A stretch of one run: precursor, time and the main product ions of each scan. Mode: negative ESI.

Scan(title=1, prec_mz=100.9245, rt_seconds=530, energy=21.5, Mz=np.array([99.9243, 100.8994, 100.9245, 100.9321, 100.9603, 100.9672]), relInt=np.array([37, 1, 37, 100, 1, 1]))

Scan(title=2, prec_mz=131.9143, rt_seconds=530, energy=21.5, Mz=np.array([99.9242, 100.9318, 115.9193]), relInt=np.array([12, 5, 100]))

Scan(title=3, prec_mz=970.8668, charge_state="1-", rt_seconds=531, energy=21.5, Mz=np.array([100.9322, 115.9194, 156.9799, 158.9744, 159.9752, 160.9731, 363.2447, 955.2710]), relInt=np.array([16, 51, 4, 100, 2, 3, 2, 2]))

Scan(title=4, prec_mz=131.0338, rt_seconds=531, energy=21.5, Mz=np.array([67.9573, 85.0645, 87.0437, 98.9377, 99.9242, 113.9249, 131.0340]), relInt=np.array([7, 13, 25, 12, 57, 100, 8]))

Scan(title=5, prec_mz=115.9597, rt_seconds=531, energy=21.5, Mz=np.array([99.9243, 115.9578]), relInt=np.array([100, 6]))

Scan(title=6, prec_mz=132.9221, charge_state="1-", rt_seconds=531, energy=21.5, Mz=np.array([100.9321, 115.9193, 116.9195, 132.9221]), relInt=np.array([7, 100, 4, 18]))

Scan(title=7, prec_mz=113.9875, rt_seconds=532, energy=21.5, Mz=np.array([68.9942, 69.9976, 70.9046, 70.9088, 97.9299, 113.9876]), relInt=np.array([100, 82, 16, 8, 31, 15]))

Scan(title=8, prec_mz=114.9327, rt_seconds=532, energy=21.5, Mz=np.array([68.9941, 72.0440, 97.9298, 99.9243, 114.9326]), relInt=np.array([13, 2, 10, 76, 100]))

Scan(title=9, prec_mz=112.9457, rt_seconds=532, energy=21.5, Mz=np.array([68.9942]), relInt=np.array([100]))

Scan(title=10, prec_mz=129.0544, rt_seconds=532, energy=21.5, Mz=np.array([64.5742, 71.2033, 71.2090, 71.2130, 83.1515, 92.0637, 94.7974, 99.9243]), relInt=np.array([27, 30, 100, 71, 27, 28, 30, 52]))

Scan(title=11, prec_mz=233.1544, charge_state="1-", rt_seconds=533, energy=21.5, Mz=np.array([70.9413, 70.9457, 83.0482, 103.9965, 107.0576, 134.9320, 196.7937, 233.1543]), relInt=np.array([4, 5, 2, 1, 1, 1, 1, 100]))

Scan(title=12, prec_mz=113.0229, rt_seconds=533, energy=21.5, Mz=np.array([68.9942]), relInt=np.array([100]))

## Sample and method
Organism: Solanum lycopersicum
Instrument: Thermo Q Exactive Plus Orbitrap
Run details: strain: Moneymaker; extract: isopropanol/chloroform/methanol lipid extraction; material: roots; method: C30 reversed phase, negative mode; treatment: hypoxia (48 h waterlogging); chromatography: Reversed phase; Thermo Accucore C30 (150 x 2.1mm,2.6um)
Project: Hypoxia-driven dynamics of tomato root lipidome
